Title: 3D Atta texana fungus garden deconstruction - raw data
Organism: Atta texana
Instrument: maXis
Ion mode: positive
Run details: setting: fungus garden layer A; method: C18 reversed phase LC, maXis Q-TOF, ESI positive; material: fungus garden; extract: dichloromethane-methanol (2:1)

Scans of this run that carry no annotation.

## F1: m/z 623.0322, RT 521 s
{289.9431, 7} {331.9522, 13} {351.9611, 9} {393.9699, 21} {413.9773, 12} {415.9724, 15}
{455.9871, 19} {457.9846, 6} {475.9932, 23} {477.9893, 37} {540.0065, 100} {541.0092, 12}
{558.0173, 33} {623.0325, 97}

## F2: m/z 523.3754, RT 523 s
{161.1295, 5} {177.1618, 5} {483.3430, 7} {505.3651, 100} {506.3662, 32} {507.3719, 5}
{523.3799, 27}

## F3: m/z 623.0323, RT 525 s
{289.9431, 5} {331.9535, 10} {351.9585, 7} {393.9701, 20} {413.9760, 13} {415.9703, 14}
{455.9880, 17} {457.9839, 6} {475.9921, 24} {477.9895, 38} {540.0065, 95} {541.0083, 10}
{558.0176, 31} {623.0320, 100}

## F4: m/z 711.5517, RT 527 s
{135.1148, 5} {234.1460, 5} {244.1309, 5} {259.2403, 16} {262.1429, 5} {272.2559, 13}
{276.2673, 100} {277.2704, 20} {290.1363, 7} {294.2790, 6} {308.1481, 39} {309.1508, 7}
{368.3101, 7} {530.4921, 11}

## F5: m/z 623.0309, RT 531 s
{289.9406, 5} {331.9524, 10} {351.9579, 8} {393.9688, 18} {413.9759, 14} {415.9712, 12}
{455.9868, 17} {457.9818, 5} {475.9927, 20} {477.9882, 32} {540.0052, 89} {541.0079, 11}
{558.0165, 30} {623.0317, 100}

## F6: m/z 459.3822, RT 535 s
{149.0934, 8} {151.0741, 9} {165.0887, 34} {175.0732, 13} {177.0896, 25} {189.0880, 36}
{191.1047, 16} {203.1046, 100} {204.1085, 13} {205.1170, 8} {217.1208, 17} {231.1355, 9}
{235.1315, 10} {427.3552, 9}

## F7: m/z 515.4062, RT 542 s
{105.0700, 4} {119.0841, 7} {137.0966, 5} {147.0462, 7} {153.0882, 5} {193.1167, 100}
{194.1253, 12} {237.1066, 12} {247.0589, 13} {248.0586, 5} {513.3544, 5}

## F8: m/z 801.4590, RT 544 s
{432.1546, 7} {472.1491, 17} {473.1559, 5} {492.1721, 41} {493.1823, 7} {521.3050, 6}
{533.2549, 44} {534.2538, 20} {592.2675, 41} {593.2756, 100} {594.2772, 31} {595.2877, 6}
{799.5402, 17} {801.4588, 52}

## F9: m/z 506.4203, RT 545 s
{149.1298, 19} {151.0747, 20} {165.0495, 13} {167.0684, 100} {189.0859, 12} {191.0695, 19}
{191.1017, 14} {193.0886, 13} {195.0615, 20} {201.0939, 19} {205.0830, 34} {219.1001, 23}
{247.1306, 19} {429.3335, 22}

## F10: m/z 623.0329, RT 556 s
{289.9431, 6} {331.9544, 13} {351.9578, 7} {393.9691, 20} {413.9752, 15} {415.9717, 12}
{455.9858, 22} {457.9828, 7} {475.9923, 23} {477.9887, 35} {540.0060, 100} {541.0078, 13}
{558.0161, 32} {623.0320, 90}

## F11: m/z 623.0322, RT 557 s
{289.9422, 8} {331.9530, 12} {351.9616, 8} {393.9694, 22} {413.9765, 13} {415.9709, 14}
{455.9861, 21} {457.9847, 6} {475.9937, 25} {477.9901, 36} {540.0070, 100} {541.0089, 11}
{558.0167, 39} {623.0332, 97}

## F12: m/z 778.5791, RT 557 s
{95.0828, 1} {149.1311, 2} {151.0687, 2} {161.1309, 1} {173.1276, 2} {181.1211, 2}
{184.0731, 16} {185.0444, 1} {191.1051, 2} {261.2166, 2} {335.2595, 2} {341.3004, 4}
{775.5111, 1} {778.5793, 100}

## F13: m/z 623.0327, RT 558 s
{289.9413, 8} {331.9525, 14} {351.9598, 11} {393.9698, 26} {413.9742, 17} {415.9708, 17}
{455.9869, 24} {457.9821, 8} {475.9945, 26} {477.9889, 41} {540.0059, 92} {541.0089, 10}
{558.0155, 36} {623.0325, 100}

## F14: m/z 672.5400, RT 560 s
{95.0846, 9} {123.1096, 10} {147.1115, 9} {167.0751, 9} {185.0828, 8} {193.0377, 9}
{195.0557, 13} {211.0621, 25} {213.0746, 100} {214.0774, 11} {229.0699, 9} {231.0858, 8}
{253.0655, 13} {561.3997, 9}

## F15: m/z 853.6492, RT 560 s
{254.1044, 8} {271.1527, 8} {288.1557, 24} {306.1633, 16} {316.1566, 13} {332.1461, 12}
{334.1624, 100} {335.1617, 25} {352.1715, 50} {353.1763, 10} {384.2362, 8} {426.2391, 10}
{752.5721, 12} {853.6556, 16}

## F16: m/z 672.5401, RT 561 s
{177.0550, 5} {193.0472, 18} {195.0644, 20} {211.0567, 19} {213.0730, 100} {214.0755, 12}
{231.0840, 5}

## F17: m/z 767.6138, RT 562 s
{210.0727, 5} {216.1382, 5} {234.1469, 5} {244.1316, 12} {262.1423, 10} {280.1503, 7}
{288.1223, 5} {290.1368, 14} {306.1306, 10} {308.1479, 100} {309.1501, 18} {326.1572, 10}
{424.2712, 10} {767.6146, 5}

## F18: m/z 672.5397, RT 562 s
{137.0526, 11} {145.0619, 6} {149.0604, 8} {167.0674, 11} {193.0517, 11} {195.0938, 6}
{211.0587, 100} {213.0741, 35} {214.0753, 9} {221.1283, 6} {223.1329, 7} {311.0907, 6}
{459.3954, 7} {574.4789, 8}

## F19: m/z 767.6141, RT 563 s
{216.1342, 6} {244.1310, 8} {251.0905, 7} {262.1404, 13} {272.1270, 5} {280.1489, 7}
{288.1208, 5} {290.1359, 17} {291.1440, 6} {306.1352, 8} {308.1472, 100} {309.1526, 15}
{326.1617, 15} {767.6254, 5}

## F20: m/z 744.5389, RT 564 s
{244.1318, 8} {251.0918, 24} {253.0992, 6} {264.2672, 21} {280.1534, 6} {290.1382, 9}
{308.1452, 23} {309.1537, 10} {363.1642, 8} {572.3948, 13} {632.4147, 9} {684.5140, 18}
{742.5249, 8} {744.5394, 100}

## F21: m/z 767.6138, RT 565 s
{216.1356, 6} {234.1483, 6} {244.1311, 18} {251.0909, 32} {262.1417, 16} {263.1474, 5}
{280.1544, 10} {288.1213, 10} {290.1367, 16} {306.1312, 13} {308.1483, 100} {309.1505, 18}
{326.1608, 13} {767.6140, 8}

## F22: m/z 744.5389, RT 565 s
{251.0911, 23} {262.1388, 9} {280.1512, 4} {308.1471, 16} {309.1526, 6} {326.1582, 6}
{520.2792, 4} {572.3934, 10} {632.4119, 10} {684.5197, 12} {685.5197, 5} {742.5185, 7}
{742.5580, 5} {744.5400, 100}

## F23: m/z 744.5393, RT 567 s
{105.0671, 4} {251.0959, 7} {262.1462, 4} {277.1757, 3} {300.0608, 4} {308.1466, 14}
{309.1491, 10} {313.2676, 5} {460.2636, 5} {572.3980, 7} {632.4166, 10} {684.5173, 14}
{742.5215, 9} {744.5421, 100}

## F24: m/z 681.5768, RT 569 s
{163.1073, 8} {165.1248, 6} {190.1210, 11} {192.1365, 27} {220.0952, 5} {236.1251, 10}
{254.1394, 6} {262.1052, 17} {264.1212, 100} {265.1234, 18} {280.1145, 9} {282.1316, 44}
{283.1363, 15} {681.5670, 6}

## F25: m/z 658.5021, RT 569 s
{141.0537, 2} {151.0766, 2} {165.0865, 5} {322.1230, 2} {416.2374, 2} {432.2323, 2}
{434.2484, 6} {435.2589, 2} {544.3598, 3} {546.3730, 33} {547.3798, 7} {548.3948, 2}
{656.4809, 6} {658.5015, 100}

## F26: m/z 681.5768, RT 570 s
{163.1093, 4} {190.1196, 14} {192.1364, 23} {218.1154, 7} {236.1275, 10} {264.1217, 100}
{265.1246, 9} {282.1328, 46} {283.1373, 7}

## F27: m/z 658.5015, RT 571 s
{204.1824, 4} {207.0629, 5} {225.0839, 4} {227.0838, 6} {228.0981, 3} {239.0881, 5}
{265.1214, 5} {285.1219, 7} {434.2491, 7} {435.2553, 7} {546.3704, 33} {547.3785, 14}
{656.4883, 5} {658.5010, 100}

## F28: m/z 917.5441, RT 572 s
{533.2577, 32} {575.2582, 31} {579.2236, 64} {592.2740, 63} {593.2756, 100} {594.2790, 49}
{607.2620, 32} {621.2390, 30} {623.2433, 36} {638.2441, 30} {639.2408, 67} {773.4272, 46}
{899.5368, 36} {915.6042, 41}

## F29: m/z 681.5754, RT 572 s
{133.0996, 11} {145.1052, 12} {190.1234, 12} {191.1756, 10} {192.1354, 20} {216.1028, 14}
{236.1209, 10} {262.1065, 100} {263.1086, 18} {264.1151, 17} {280.1160, 13} {282.1308, 21}
{305.2393, 11} {679.4551, 9}

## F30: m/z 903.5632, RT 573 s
{533.2545, 16} {547.2399, 15} {591.2673, 12} {592.2650, 15} {593.2757, 36} {607.2510, 22}
{608.2610, 10} {609.2676, 11} {825.5299, 12} {885.5529, 62} {886.5563, 21} {887.5635, 11}
{901.5637, 15} {903.5681, 100}

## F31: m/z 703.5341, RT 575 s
{165.1246, 5} {177.0854, 100} {178.0871, 14} {193.1182, 30} {194.1213, 5} {209.1509, 6}
{249.1415, 5} {265.1745, 36} {266.1784, 7} {337.2354, 33} {353.2671, 10} {425.3160, 8}
{438.2809, 5} {594.4002, 6}

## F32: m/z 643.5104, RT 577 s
{177.0860, 100} {178.0882, 9} {193.1180, 43} {194.1189, 5} {337.2326, 38} {338.2344, 9}
{497.3788, 14} {498.3788, 5}

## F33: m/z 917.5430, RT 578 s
{520.2458, 28} {575.2672, 17} {579.2216, 89} {580.2220, 27} {593.2734, 32} {621.2432, 26}
{638.2354, 21} {639.2419, 100} {640.2503, 18} {641.2426, 17} {745.3633, 83} {746.3625, 34}
{747.3560, 16} {917.5424, 72}

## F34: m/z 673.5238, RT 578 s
{165.0583, 8} {165.0883, 17} {177.0868, 100} {177.1584, 9} {178.0856, 11} {181.1183, 9}
{193.1156, 44} {194.1133, 10} {265.1769, 34} {266.1844, 12} {281.2055, 8} {337.2380, 47}
{497.3811, 15} {670.5118, 13}

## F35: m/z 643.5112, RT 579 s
{177.0868, 100} {178.0871, 7} {193.1174, 49} {194.1201, 7} {233.0743, 4} {337.2355, 31}
{497.3828, 17} {498.3781, 4}

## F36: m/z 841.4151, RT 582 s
{107.0480, 21} {149.0557, 20} {163.1075, 33} {205.1217, 19} {219.1639, 14} {267.1296, 8}
{415.1808, 17} {513.2560, 8} {563.2291, 100} {564.2334, 25} {565.2323, 8} {619.2912, 27}
{621.2997, 10} {676.3433, 12}

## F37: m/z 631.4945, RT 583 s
{306.1270, 5} {362.1888, 5} {418.2469, 36} {419.2584, 6} {474.3112, 100} {475.3159, 36}
{476.3122, 7} {530.3736, 79} {531.3769, 27} {586.4363, 52} {587.4470, 14} {588.4406, 5}

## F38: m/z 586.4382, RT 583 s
{109.0969, 7} {159.1119, 5} {282.1579, 7} {362.1861, 13} {418.2504, 65} {419.2464, 22}
{455.9837, 7} {474.3133, 100} {475.3091, 32} {476.3144, 7} {530.3760, 31} {531.3735, 18}
{558.0233, 10} {586.4300, 8}

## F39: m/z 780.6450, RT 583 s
{184.0713, 10} {233.1265, 9} {279.1319, 19} {297.1437, 6} {363.2604, 6} {391.2581, 100}
{392.2617, 24} {409.2675, 21} {493.3950, 8} {521.3943, 27} {522.3998, 10} {735.5871, 22}
{736.5878, 10} {777.5386, 6}

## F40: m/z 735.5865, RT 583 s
{233.1277, 14} {251.1326, 15} {279.1370, 17} {309.2079, 11} {335.2639, 11} {391.2556, 100}
{392.2792, 12} {409.2650, 24} {411.3598, 11} {493.4140, 14} {521.3947, 24} {651.5323, 22}
{652.5201, 11} {735.5776, 15}

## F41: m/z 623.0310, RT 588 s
{287.9466, 8} {289.9394, 11} {290.9241, 8} {331.9572, 12} {393.9704, 23} {413.9751, 16}
{415.9698, 14} {455.9864, 13} {475.9896, 21} {477.9894, 41} {540.0057, 100} {541.0078, 13}
{558.0182, 31} {623.0325, 90}

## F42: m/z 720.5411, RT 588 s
{260.1242, 11} {278.1400, 12} {324.1436, 10} {390.2527, 8} {436.2656, 16} {452.2966, 11}
{496.2872, 32} {497.2935, 11} {548.3978, 16} {564.4221, 7} {566.4061, 9} {608.4187, 51}
{609.4257, 34} {720.5355, 100}

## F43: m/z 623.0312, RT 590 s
{289.9453, 8} {331.9503, 12} {351.9591, 9} {393.9708, 31} {405.3712, 9} {413.9764, 20}
{415.9703, 15} {455.9869, 17} {475.9948, 22} {477.9905, 34} {540.0040, 98} {541.0069, 10}
{558.0172, 24} {623.0321, 100}

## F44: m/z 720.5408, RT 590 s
{260.1247, 12} {278.1380, 25} {280.1499, 10} {324.1428, 18} {390.2620, 13} {392.2838, 13}
{436.2698, 18} {452.2938, 13} {496.2927, 29} {497.2944, 13} {549.3972, 12} {608.4195, 53}
{609.4241, 28} {720.5439, 100}

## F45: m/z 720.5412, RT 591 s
{234.1451, 12} {260.1190, 7} {262.1438, 9} {278.1384, 23} {306.1384, 13} {324.1423, 20}
{411.3625, 8} {436.2615, 10} {452.2972, 9} {496.2891, 37} {497.3014, 11} {608.4133, 45}
{609.4165, 20} {720.5385, 100}

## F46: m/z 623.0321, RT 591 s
{331.9514, 12} {333.9526, 9} {351.9620, 13} {393.9698, 20} {405.3701, 11} {413.9796, 9}
{415.9722, 18} {455.9870, 23} {475.9985, 26} {477.9886, 55} {540.0075, 96} {541.0151, 11}
{558.0157, 31} {623.0367, 100}

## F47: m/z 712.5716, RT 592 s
{149.0564, 20} {161.1296, 6} {177.0519, 7} {189.1642, 9} {195.0647, 7} {221.0432, 17}
{239.0538, 100} {240.0539, 19} {257.0597, 9} {295.1184, 13} {313.1308, 12} {595.4637, 12}
{617.4470, 7} {712.5627, 7}

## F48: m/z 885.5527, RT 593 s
{533.2556, 66} {534.2587, 19} {535.2527, 6} {561.2444, 8} {591.2627, 4} {592.2681, 48}
{593.2773, 100} {594.2791, 54} {595.2828, 7} {662.6183, 4} {867.5443, 57} {868.5447, 30}
{869.5490, 7} {885.5585, 55}

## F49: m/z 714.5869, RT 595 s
{135.1119, 10} {169.0468, 31} {169.0815, 13} {195.0658, 10} {197.0796, 13} {221.0416, 21}
{223.0581, 25} {239.0543, 19} {241.0689, 100} {259.0719, 9} {297.1362, 19} {595.4691, 10}
{597.4946, 9} {619.4757, 9}

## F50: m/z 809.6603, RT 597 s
{169.0459, 14} {244.1320, 31} {246.1434, 9} {272.1308, 11} {290.1348, 33} {292.1508, 15}
{308.1511, 10} {316.1176, 17} {318.1346, 24} {334.1258, 11} {336.1434, 100} {337.1441, 11}
{350.1982, 14} {480.3254, 12}

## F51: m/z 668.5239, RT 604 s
{163.1100, 22} {164.1221, 7} {177.1583, 8} {189.0919, 7} {203.1109, 8} {297.1484, 7}
{313.1722, 9} {339.1566, 22} {521.3790, 7} {579.4821, 7} {580.4914, 7} {605.4587, 100}
{606.4617, 33} {623.4700, 25}

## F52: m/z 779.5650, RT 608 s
{105.0648, 5} {184.0676, 7} {262.2542, 9} {271.1655, 5} {279.1287, 5} {314.2820, 5}
{407.3662, 5} {497.3138, 8} {498.3119, 6} {521.3950, 6} {523.3251, 28} {524.3460, 5}
{679.5726, 5} {779.5668, 100}

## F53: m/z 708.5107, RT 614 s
{439.2021, 24} {440.2044, 8} {495.2648, 100} {496.2681, 27} {551.3261, 95} {552.3332, 33}
{553.3328, 9} {607.3914, 71} {608.3959, 34} {609.3972, 10} {663.4548, 50} {664.4570, 27}
{706.6042, 4}

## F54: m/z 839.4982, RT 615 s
{172.1049, 7} {245.1472, 7} {249.0053, 7} {257.2252, 7} {279.2302, 7} {353.2631, 12}
{367.2628, 9} {375.2504, 13} {583.2592, 7} {613.4772, 100} {614.4895, 36} {615.4895, 10}
{837.6718, 6} {839.4954, 11}

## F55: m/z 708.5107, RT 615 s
{439.2018, 18} {495.2649, 95} {496.2685, 28} {497.2714, 5} {551.3279, 100} {552.3320, 34}
{553.3345, 7} {607.3901, 78} {608.3943, 33} {609.3982, 7} {663.4528, 47} {664.4566, 21}
{665.4613, 5}

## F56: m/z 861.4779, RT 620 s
{191.1795, 4} {251.1217, 4} {270.9800, 6} {309.1352, 4} {329.0186, 4} {356.0753, 3}
{523.2314, 3} {583.2488, 11} {584.2552, 7} {605.2365, 11} {606.2329, 5} {639.5156, 4}
{858.6328, 3} {861.4814, 100}

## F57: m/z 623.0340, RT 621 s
{311.9456, 9} {331.9537, 12} {333.9467, 11} {351.9584, 15} {393.9707, 15} {413.9721, 19}
{415.9684, 18} {455.9883, 30} {475.9945, 19} {477.9879, 33} {540.0044, 100} {541.0028, 9}
{558.0121, 21} {623.0320, 81}

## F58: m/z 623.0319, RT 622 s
{331.9542, 19} {333.9484, 8} {351.9604, 9} {393.9684, 17} {413.9725, 13} {415.9712, 17}
{455.9866, 19} {475.9915, 28} {477.9882, 37} {540.0054, 100} {541.0084, 10} {558.0132, 26}
{559.0242, 9} {623.0300, 76}

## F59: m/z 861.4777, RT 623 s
{191.1410, 5} {197.0775, 6} {219.1719, 5} {279.1953, 5} {301.2090, 5} {583.2549, 14}
{584.2513, 10} {605.2333, 16} {606.2314, 5} {607.2465, 5} {625.2596, 13} {626.2752, 8}
{635.4912, 5} {861.4772, 100}

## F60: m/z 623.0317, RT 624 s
{287.9434, 9} {331.9531, 18} {349.9619, 9} {351.9582, 14} {393.9668, 29} {413.9737, 19}
{415.9709, 12} {455.9840, 20} {457.9795, 11} {475.9906, 26} {477.9911, 24} {540.0042, 72}
{558.0207, 32} {623.0323, 100}

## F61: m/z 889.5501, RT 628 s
{551.2335, 42} {552.2328, 13} {553.2330, 8} {593.2778, 36} {594.2728, 10} {609.2696, 8}
{610.2313, 24} {611.2481, 100} {612.2571, 35} {613.2451, 10} {613.4896, 8} {614.4713, 11}
{887.5764, 8} {889.5447, 49}

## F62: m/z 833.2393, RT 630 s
{167.0529, 32} {225.0423, 24} {239.0927, 71} {240.0954, 18} {299.0592, 69} {300.0620, 16}
{344.9756, 14} {355.0680, 100} {356.0712, 36} {357.0683, 17} {359.0250, 29} {373.0815, 15}
{415.0349, 16} {429.0860, 15}

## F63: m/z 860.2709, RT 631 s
{95.0811, 32} {115.0479, 38} {167.0710, 30} {189.1648, 28} {221.1956, 32} {241.0954, 27}
{270.9863, 91} {295.1320, 32} {355.0665, 53} {361.1604, 28} {583.2537, 69} {584.2493, 36}
{605.2264, 100} {606.2524, 40}

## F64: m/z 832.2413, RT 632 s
{167.0540, 34} {225.0420, 31} {239.0938, 76} {240.0948, 20} {281.0529, 11} {285.0085, 15}
{299.0605, 74} {300.0613, 21} {355.0691, 100} {356.0690, 35} {357.0665, 19} {359.0280, 35}
{415.0359, 17} {429.0888, 12}

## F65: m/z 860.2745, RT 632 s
{135.0724, 32} {175.1556, 28} {262.2400, 33} {351.1747, 24} {359.0372, 29} {375.2507, 24}
{523.2309, 24} {583.2488, 100} {585.2421, 28} {605.2375, 76} {606.2725, 29} {615.4926, 26}
{633.6391, 25} {639.5009, 26}

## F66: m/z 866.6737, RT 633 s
{111.0784, 2} {117.0908, 3} {230.9928, 3} {239.0941, 3} {290.3016, 3} {376.2558, 3}
{379.2871, 3} {585.2488, 3} {639.5060, 8} {640.5049, 5} {862.4818, 11} {863.4806, 9}
{864.5019, 6} {866.6714, 100}

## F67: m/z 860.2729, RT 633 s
{119.0820, 19} {149.0442, 17} {167.0582, 27} {239.0870, 29} {262.2545, 20} {270.9879, 44}
{323.2067, 19} {359.0106, 16} {367.2640, 19} {583.2615, 71} {584.2664, 28} {585.2472, 19}
{605.2384, 100} {606.2469, 19}

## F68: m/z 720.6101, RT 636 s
{107.0828, 7} {121.0983, 6} {149.1347, 10} {189.1580, 10} {249.1020, 8} {319.2278, 9}
{411.3655, 8} {430.3688, 8} {463.3442, 9} {473.3446, 9} {598.4816, 11} {619.4582, 14}
{718.5806, 16} {720.6092, 100}

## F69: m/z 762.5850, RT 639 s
{161.1298, 8} {223.0602, 10} {262.1409, 8} {288.1241, 9} {335.1250, 8} {352.1369, 12}
{418.2616, 8} {492.3431, 8} {494.3425, 8} {538.3392, 10} {604.4615, 9} {650.4639, 37}
{761.0814, 8} {762.5845, 100}

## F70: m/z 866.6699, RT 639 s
{184.0789, 7} {305.2655, 6} {422.3076, 5} {432.3557, 6} {491.4175, 7} {584.2375, 5}
{585.2593, 6} {639.5054, 13} {640.5058, 7} {862.4660, 19} {863.4803, 11} {866.6652, 100}

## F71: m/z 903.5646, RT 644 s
{460.2239, 17} {492.2569, 18} {505.2223, 10} {519.2410, 36} {520.2457, 100} {521.2488, 29}
{548.2809, 21} {591.2618, 19} {593.2695, 13} {606.2816, 67} {607.2830, 31} {885.5557, 11}
{886.5607, 25} {903.5689, 79}

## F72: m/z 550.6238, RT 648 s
{109.0994, 4} {184.0976, 4} {296.3299, 5} {298.3434, 14} {299.3380, 3} {310.3155, 4}
{492.2408, 4} {502.0212, 3} {547.4650, 4} {548.2878, 3} {550.6306, 100}

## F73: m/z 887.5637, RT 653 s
{109.0991, 5} {155.0705, 4} {173.1547, 5} {533.2537, 6} {548.2587, 4} {549.2065, 5}
{575.2727, 5} {593.2712, 9} {594.2960, 9} {613.4872, 4} {614.4822, 7} {828.5527, 5}
{831.4758, 4} {887.5701, 100}

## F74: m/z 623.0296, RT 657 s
{287.9462, 10} {331.9596, 18} {332.9558, 12} {351.9657, 23} {393.9768, 29} {395.9777, 10}
{415.9705, 28} {455.9923, 23} {457.9808, 17} {475.9993, 28} {477.9800, 53} {540.0020, 68}
{558.0132, 30} {623.0297, 100}

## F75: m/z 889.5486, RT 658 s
{459.2282, 9} {533.2276, 15} {534.2185, 12} {547.2644, 8} {561.2088, 11} {576.2852, 8}
{592.2604, 10} {593.2417, 100} {594.2447, 19} {595.2302, 9} {611.2473, 38} {612.2630, 21}
{615.4900, 10} {887.5662, 30}

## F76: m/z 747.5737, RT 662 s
{109.0651, 7} {121.1049, 9} {195.0043, 5} {237.0763, 6} {325.0884, 5} {351.2094, 5}
{352.2189, 5} {523.3237, 10} {524.3342, 7} {525.3270, 6} {634.4633, 8} {635.4449, 21}
{745.5609, 15} {747.5721, 100}

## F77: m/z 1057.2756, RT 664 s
{223.0623, 32} {281.0489, 12} {299.0620, 34} {355.0692, 100} {356.0671, 20} {357.0671, 17}
{359.0281, 38} {360.0310, 17} {371.0994, 39} {372.1017, 24} {373.0977, 16} {429.0865, 30}
{430.0893, 16} {445.1190, 12}

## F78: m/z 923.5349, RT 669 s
{143.0779, 6} {237.0740, 6} {551.1967, 30} {552.2030, 7} {569.2147, 18} {570.2135, 10}
{595.1982, 23} {601.2453, 10} {627.2200, 8} {628.2065, 6} {645.2317, 100} {646.2413, 42}
{647.2374, 12} {923.5318, 36}

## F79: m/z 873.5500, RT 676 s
{368.2046, 5} {535.2337, 48} {536.2308, 11} {567.2726, 4} {594.2440, 38} {595.2587, 100}
{596.2662, 34} {597.2585, 13} {598.2551, 6} {871.5738, 4} {873.5574, 35}

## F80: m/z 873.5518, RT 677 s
{535.2339, 56} {536.2303, 17} {594.2465, 23} {595.2546, 100} {596.2567, 28} {597.2545, 6}
{873.5507, 49}

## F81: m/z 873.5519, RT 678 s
{535.2319, 44} {536.2405, 17} {594.2496, 21} {595.2527, 100} {596.2570, 27} {597.2576, 7}
{873.5460, 35}

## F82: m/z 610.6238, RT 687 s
{281.2925, 15} {282.2773, 100} {283.2809, 19} {299.3046, 36} {300.3088, 10} {309.3227, 23}
{310.3083, 90} {311.3129, 21} {327.3339, 35} {328.3406, 7} {565.5647, 13}

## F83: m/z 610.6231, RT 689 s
{281.2940, 20} {282.2773, 100} {283.2822, 22} {299.3037, 37} {300.3085, 4} {309.3250, 16}
{310.3094, 87} {311.3134, 22} {327.3356, 33} {328.3387, 10} {565.5703, 12} {566.5687, 7}

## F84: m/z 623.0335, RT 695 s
{167.0521, 14} {191.9549, 18} {269.9542, 15} {349.9639, 17} {351.9526, 22} {393.9703, 27}
{413.9728, 18} {455.9828, 23} {457.9751, 18} {475.9908, 39} {477.9879, 24} {540.0060, 100}
{558.0157, 40} {623.0311, 78}

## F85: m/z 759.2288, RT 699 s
{167.0555, 37} {225.0415, 38} {239.0959, 24} {299.0595, 100} {300.0621, 22} {343.0047, 14}
{344.9686, 15} {355.0705, 39} {356.0754, 14} {359.0267, 82} {360.0226, 14} {415.0470, 25}
{416.0345, 13} {429.0914, 14}

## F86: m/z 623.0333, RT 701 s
{287.9437, 15} {331.9484, 17} {333.9525, 18} {351.9548, 32} {373.9676, 15} {393.9656, 33}
{413.9782, 20} {455.9886, 24} {475.9991, 17} {477.9890, 42} {478.9878, 20} {540.0027, 76}
{558.0171, 49} {623.0371, 100}

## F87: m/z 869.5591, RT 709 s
{135.9690, 5} {151.1446, 5} {297.0709, 4} {361.1972, 5} {459.2185, 5} {533.2525, 59}
{534.2578, 22} {578.2291, 5} {592.2632, 22} {593.2773, 100} {594.2820, 38} {595.2730, 11}
{869.5534, 76}

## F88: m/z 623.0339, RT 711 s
{167.0560, 18} {268.9834, 12} {287.9452, 15} {351.9579, 12} {371.9725, 14} {393.9682, 18}
{413.9768, 13} {415.9726, 15} {455.9815, 17} {475.9914, 15} {477.9880, 43} {540.0039, 100}
{558.0130, 20} {623.0320, 89}

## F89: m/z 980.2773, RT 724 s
{167.0537, 34} {225.0404, 49} {239.0937, 98} {240.0947, 17} {299.0597, 100} {300.0620, 26}
{301.0586, 19} {355.0690, 75} {356.0684, 26} {359.0270, 53} {415.0375, 25} {429.0882, 64}
{430.0875, 24} {503.1052, 24}

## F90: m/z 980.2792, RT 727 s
{167.0529, 47} {225.0411, 36} {239.0933, 95} {240.0920, 19} {281.0496, 14} {299.0608, 100}
{300.0597, 20} {355.0680, 76} {356.0695, 20} {359.0267, 63} {415.0356, 23} {429.0871, 52}
{430.0880, 18} {503.1037, 24}

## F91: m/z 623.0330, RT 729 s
{289.9427, 5} {331.9501, 11} {351.9588, 12} {353.9521, 5} {393.9724, 19} {413.9754, 16}
{415.9729, 15} {455.9875, 21} {475.9948, 21} {477.9881, 38} {540.0060, 93} {541.0091, 12}
{558.0164, 32} {623.0327, 100}
